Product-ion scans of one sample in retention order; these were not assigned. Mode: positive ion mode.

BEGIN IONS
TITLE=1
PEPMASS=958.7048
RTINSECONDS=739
307.265 100
958.701 76
263.236 22
308.266 22
956.002 20
516.442 16
955.659 15
701.392 14
745.420 14
245.224 13
END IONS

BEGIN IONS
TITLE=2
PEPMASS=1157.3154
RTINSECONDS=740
307.262 100
1157.319 75
308.267 21
133.086 14
263.234 12
245.225 11
1141.666 6
1153.812 6
1154.338 6
309.275 5
END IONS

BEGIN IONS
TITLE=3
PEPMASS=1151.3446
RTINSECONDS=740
1151.344 100
307.264 97
263.237 24
308.268 18
1149.815 17
245.227 12
309.275 10
1147.798 7
1148.805 6
1007.658 6
END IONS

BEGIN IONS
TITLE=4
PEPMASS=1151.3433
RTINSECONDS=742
307.264 100
1151.349 99
263.237 25
308.266 25
1149.830 17
245.227 16
1148.825 12
309.281 9
1148.330 9
1147.800 9
END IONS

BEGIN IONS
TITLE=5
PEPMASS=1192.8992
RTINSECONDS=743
307.263 100
308.267 28
263.237 22
245.226 12
1189.368 10
1188.864 8
283.174 7
239.150 7
177.114 7
1189.854 7
END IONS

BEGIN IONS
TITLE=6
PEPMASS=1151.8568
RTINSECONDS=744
307.264 100
1151.845 75
308.268 31
263.236 22
1150.336 14
245.227 13
1149.817 9
309.273 9
177.114 8
195.123 7
END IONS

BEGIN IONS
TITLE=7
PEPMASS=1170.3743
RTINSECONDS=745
307.264 100
308.266 24
263.236 16
1139.726 14
1166.822 12
1167.337 10
723.501 9
245.228 8
1166.329 8
1140.736 7
END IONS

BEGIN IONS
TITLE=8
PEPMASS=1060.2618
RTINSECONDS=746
307.262 100
1060.266 51
308.268 35
1058.066 22
1058.398 22
1058.741 20
309.273 13
1057.720 10
263.239 7
133.086 6
END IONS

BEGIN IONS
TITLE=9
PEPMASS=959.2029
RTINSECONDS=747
307.262 100
959.205 62
308.266 22
263.238 16
955.669 14
516.444 13
701.387 12
956.004 11
245.227 8
745.422 8
END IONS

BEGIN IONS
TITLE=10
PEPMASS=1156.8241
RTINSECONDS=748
307.263 100
1156.819 65
308.264 23
1152.854 11
263.238 11
1153.352 10
89.060 10
1152.352 9
245.226 8
1141.656 7
END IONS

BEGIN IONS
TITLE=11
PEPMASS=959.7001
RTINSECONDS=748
307.263 100
959.704 66
308.266 22
516.444 14
133.086 13
263.236 12
701.396 10
955.660 10
245.228 10
745.419 9
END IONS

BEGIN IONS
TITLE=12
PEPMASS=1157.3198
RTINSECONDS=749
1157.319 100
307.262 93
308.266 17
133.087 12
263.235 10
309.277 7
1155.346 6
245.229 6
188.102 5
1153.357 5
END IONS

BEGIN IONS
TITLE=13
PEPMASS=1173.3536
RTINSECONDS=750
1173.359 100
307.263 92
308.266 20
263.238 14
1139.725 13
245.226 8
1140.726 8
1170.335 5
1171.839 5
1171.328 5
END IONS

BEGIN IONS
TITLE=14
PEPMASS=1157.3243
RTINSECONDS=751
307.263 100
1157.319 84
308.267 18
263.238 11
133.086 10
245.228 8
1139.730 7
1155.324 7
137.132 6
724.462 5
END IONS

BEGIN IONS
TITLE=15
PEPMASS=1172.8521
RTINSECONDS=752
307.264 100
1172.860 63
308.268 23
263.237 14
245.225 11
1139.736 10
1140.724 7
309.274 5
1170.832 5
264.241 4
END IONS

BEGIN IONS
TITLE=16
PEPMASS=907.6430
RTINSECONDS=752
307.264 100
907.638 89
308.266 24
263.237 16
89.060 12
309.279 10
807.877 8
831.545 8
765.510 7
245.223 7
END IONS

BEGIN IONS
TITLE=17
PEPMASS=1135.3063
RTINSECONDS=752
1135.312 100
307.264 91
308.268 19
133.087 17
1132.106 14
263.237 12
1131.766 10
1132.808 8
309.272 8
1097.637 8
END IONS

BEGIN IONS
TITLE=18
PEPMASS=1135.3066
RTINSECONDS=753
1135.309 100
307.264 93
263.238 18
308.269 13
133.085 13
1131.785 11
1133.805 8
1132.303 8
245.225 8
1097.636 7
END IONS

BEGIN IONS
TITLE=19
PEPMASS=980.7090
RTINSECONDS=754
307.263 100
980.712 81
263.236 21
308.269 20
745.419 12
245.227 10
977.015 9
977.346 8
976.679 8
133.086 7
END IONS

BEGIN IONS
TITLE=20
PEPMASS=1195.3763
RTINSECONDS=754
1195.370 100
307.264 69
308.266 15
263.239 14
133.088 6
239.150 6
245.227 6
1139.734 4
1192.896 4
1193.367 4
END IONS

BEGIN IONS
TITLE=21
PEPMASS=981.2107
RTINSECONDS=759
307.264 100
981.215 80
308.266 15
245.227 15
263.238 12
745.413 11
979.710 9
133.088 7
309.279 6
210.116 5
END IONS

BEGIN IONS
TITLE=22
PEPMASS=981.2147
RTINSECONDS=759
307.263 100
981.216 92
308.265 28
245.228 17
133.084 13
263.233 13
745.416 11
177.113 9
309.280 8
699.963 6
END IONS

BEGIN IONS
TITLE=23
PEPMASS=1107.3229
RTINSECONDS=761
1107.320 100
307.263 89
308.267 27
263.238 19
1104.285 16
1104.792 15
1103.779 13
1105.807 13
963.623 12
309.279 8
END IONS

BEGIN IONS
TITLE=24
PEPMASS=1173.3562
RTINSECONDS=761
1173.359 100
307.263 99
308.267 22
263.239 15
1139.729 10
1171.829 10
245.227 9
1140.748 5
724.002 4
89.064 4
END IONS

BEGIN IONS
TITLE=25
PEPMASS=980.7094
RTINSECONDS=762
307.263 100
980.706 84
308.267 27
263.237 18
245.225 13
745.415 13
309.276 11
976.690 10
133.086 9
789.445 9
END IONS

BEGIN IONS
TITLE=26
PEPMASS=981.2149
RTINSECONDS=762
307.262 100
981.215 83
308.266 36
263.238 17
745.420 11
309.276 10
109.103 9
133.085 8
89.062 8
789.451 8
END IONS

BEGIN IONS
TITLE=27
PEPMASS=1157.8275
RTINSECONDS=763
307.263 100
1157.825 95
308.268 26
263.238 18
245.227 11
133.084 8
1154.842 7
109.101 5
232.130 5
1155.338 5
END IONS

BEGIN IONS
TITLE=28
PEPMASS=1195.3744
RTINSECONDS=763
1195.370 100
307.263 64
308.269 20
263.237 15
245.229 8
133.087 6
264.240 6
1007.656 5
309.275 5
1193.825 5
END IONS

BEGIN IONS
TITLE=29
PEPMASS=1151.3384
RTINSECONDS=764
307.263 100
1151.345 92
263.236 20
308.265 19
1095.694 10
1147.810 9
133.086 8
1149.832 8
1148.800 7
245.225 7
END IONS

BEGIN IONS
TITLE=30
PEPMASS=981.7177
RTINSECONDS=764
307.264 100
981.719 94
263.237 24
308.270 19
245.227 10
745.420 10
133.086 9
309.277 8
789.454 7
149.132 7
END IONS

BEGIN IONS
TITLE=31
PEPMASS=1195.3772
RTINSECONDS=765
1195.373 100
307.263 58
263.238 15
308.265 13
1193.865 7
133.088 6
245.230 6
239.148 5
309.275 4
1139.732 4
END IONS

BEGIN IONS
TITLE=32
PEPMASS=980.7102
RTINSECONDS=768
307.263 100
980.706 73
308.264 21
976.688 11
263.237 11
745.426 8
133.086 8
309.274 6
245.223 6
977.360 6
END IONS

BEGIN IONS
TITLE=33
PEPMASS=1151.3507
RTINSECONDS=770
307.264 100
1151.347 87
308.269 26
263.239 22
245.227 10
1149.825 10
1148.817 9
1095.705 9
177.111 6
281.251 6
END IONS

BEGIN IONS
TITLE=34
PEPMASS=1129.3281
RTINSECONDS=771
307.262 100
1129.336 65
308.267 27
263.237 17
1125.792 15
133.088 15
1126.802 15
1126.309 13
1127.814 12
1097.627 11
END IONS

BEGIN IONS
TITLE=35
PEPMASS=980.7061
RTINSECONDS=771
307.263 100
980.709 96
976.679 17
133.086 16
263.240 15
745.423 11
308.264 11
977.350 9
840.091 8
977.010 8
END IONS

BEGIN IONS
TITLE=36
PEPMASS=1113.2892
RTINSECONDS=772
1113.298 100
307.264 78
263.237 13
308.267 13
1110.295 9
133.086 8
1053.610 8
245.227 8
309.273 7
1110.796 7
END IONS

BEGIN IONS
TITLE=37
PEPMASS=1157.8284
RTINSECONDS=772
307.264 100
1157.823 91
308.265 21
263.235 17
245.226 16
188.104 12
1154.868 8
311.301 7
1155.344 7
232.129 6
END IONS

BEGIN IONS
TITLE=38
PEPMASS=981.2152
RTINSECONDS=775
307.263 100
981.216 75
308.268 20
745.419 16
263.240 14
133.084 6
746.425 5
309.274 5
109.104 5
977.015 5
END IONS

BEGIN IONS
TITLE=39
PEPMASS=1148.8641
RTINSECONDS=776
307.263 100
308.268 23
263.236 15
1145.323 14
245.229 11
1144.816 10
1095.701 10
1145.820 9
1096.703 6
351.293 6
END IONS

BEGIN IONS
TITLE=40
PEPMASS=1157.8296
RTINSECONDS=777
1157.821 100
307.263 96
308.266 22
263.238 14
133.086 13
309.282 9
1154.839 7
1155.333 6
1155.835 6
724.466 6
END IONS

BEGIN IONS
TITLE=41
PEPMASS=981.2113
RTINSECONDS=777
307.264 100
981.220 90
308.268 30
133.086 12
263.237 12
309.272 10
745.417 10
746.421 9
245.226 9
177.112 9
END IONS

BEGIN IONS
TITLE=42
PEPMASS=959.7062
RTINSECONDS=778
307.262 100
959.705 60
308.269 20
263.239 14
955.663 11
701.387 11
516.436 9
245.228 8
745.420 8
133.087 7
END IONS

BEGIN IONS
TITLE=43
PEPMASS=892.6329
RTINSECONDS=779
892.632 100
307.265 75
308.267 20
263.238 18
744.465 11
133.087 10
744.956 9
309.270 6
328.226 6
307.222 5
END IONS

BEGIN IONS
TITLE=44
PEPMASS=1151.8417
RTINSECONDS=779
307.264 100
1151.851 66
308.267 23
263.238 16
1095.709 13
245.225 9
133.086 8
1148.815 6
1149.833 6
1150.328 6
END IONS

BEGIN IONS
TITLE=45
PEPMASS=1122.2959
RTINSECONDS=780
307.264 100
1122.298 62
308.263 18
263.235 18
133.086 7
309.278 7
245.227 6
1119.833 5
307.216 5
1120.780 5
END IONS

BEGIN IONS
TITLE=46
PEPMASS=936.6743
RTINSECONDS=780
307.264 100
936.666 96
308.267 28
263.238 15
177.115 12
657.362 10
245.226 10
133.086 9
165.090 9
788.517 8
END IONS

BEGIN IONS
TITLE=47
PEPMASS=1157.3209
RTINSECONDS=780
307.264 100
1157.318 91
308.266 16
263.236 14
1153.353 8
245.227 8
1154.846 7
1153.862 7
133.085 6
144.076 6
END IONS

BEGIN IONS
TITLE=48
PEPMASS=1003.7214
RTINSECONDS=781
307.264 100
1003.735 33
1000.366 23
1000.030 22
308.267 19
263.240 15
999.688 13
1000.696 12
245.222 10
309.282 9
END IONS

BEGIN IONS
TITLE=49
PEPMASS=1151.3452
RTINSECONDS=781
307.264 100
1151.347 82
308.267 26
263.237 15
1095.698 13
309.274 7
245.226 7
133.087 5
1096.704 5
1148.318 5
END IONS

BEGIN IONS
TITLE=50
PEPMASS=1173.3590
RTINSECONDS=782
307.264 100
1173.355 99
263.236 21
308.268 18
245.227 7
1171.829 7
1171.340 6
133.086 6
1139.733 6
264.242 6
END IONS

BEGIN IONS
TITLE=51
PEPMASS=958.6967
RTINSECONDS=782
307.263 100
958.701 43
955.664 19
308.265 17
955.333 17
956.001 16
263.235 14
956.337 12
516.443 11
245.223 11
END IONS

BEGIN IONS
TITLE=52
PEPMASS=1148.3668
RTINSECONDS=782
307.263 100
308.268 22
1144.815 13
263.237 12
1095.703 11
1145.314 9
1144.317 7
245.225 6
1096.706 5
133.087 5
END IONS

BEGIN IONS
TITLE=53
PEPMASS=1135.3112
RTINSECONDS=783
307.263 100
1135.305 97
308.267 21
133.087 14
263.236 12
1131.782 9
245.227 9
1132.113 8
166.089 8
1132.770 7
END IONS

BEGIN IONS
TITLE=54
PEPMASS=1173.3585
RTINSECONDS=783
1173.356 100
307.262 93
308.267 26
263.237 18
245.228 10
1171.831 8
1139.727 7
1095.695 6
309.274 6
89.061 6
END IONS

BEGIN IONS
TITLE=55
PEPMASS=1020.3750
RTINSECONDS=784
307.263 100
1020.368 33
308.269 21
1018.762 12
309.280 10
283.262 9
133.088 8
263.238 7
1017.725 6
245.226 6
END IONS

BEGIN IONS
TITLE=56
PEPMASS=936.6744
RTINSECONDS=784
307.263 100
936.672 41
308.267 18
263.237 17
245.228 9
133.085 7
657.373 6
177.112 5
817.461 5
95.087 4
END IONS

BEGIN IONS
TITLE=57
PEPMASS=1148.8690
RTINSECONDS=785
307.264 100
308.268 19
263.237 16
1095.702 11
245.225 8
1096.704 7
309.276 6
133.086 6
177.111 5
264.241 4
END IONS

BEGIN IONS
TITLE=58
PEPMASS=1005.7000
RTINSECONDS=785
307.263 100
1005.697 38
308.267 24
1003.228 19
1003.726 19
1002.727 18
133.086 13
263.237 12
245.225 8
177.113 6
END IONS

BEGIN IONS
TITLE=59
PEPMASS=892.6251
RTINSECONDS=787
307.263 100
892.625 69
308.268 22
263.237 13
133.086 12
744.957 9
245.226 9
744.459 8
177.113 8
309.274 8
END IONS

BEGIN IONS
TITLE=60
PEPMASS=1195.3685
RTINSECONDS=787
1195.372 100
307.264 98
308.265 24
263.236 19
133.087 10
245.228 9
195.122 9
239.148 6
1193.842 5
351.297 4
END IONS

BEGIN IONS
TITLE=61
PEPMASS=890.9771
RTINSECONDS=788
307.263 100
283.019 64
308.265 29
887.566 19
263.236 14
751.414 13
888.589 11
133.086 11
245.227 10
744.957 10
END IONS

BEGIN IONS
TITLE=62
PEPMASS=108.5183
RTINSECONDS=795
99.948 100
57.939 72
88.006 51
97.011 49
87.004 46
101.949 39
90.948 37
102.957 36
72.938 23
END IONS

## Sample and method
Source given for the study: food metagenome
Acquired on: maXis
Sample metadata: material: dr. pepper; method: C18 RP-UHPLC, positive mode, Bruker maXis Impact; extract: ethanol extraction; beverage category: soda
Study: GFOP beverage
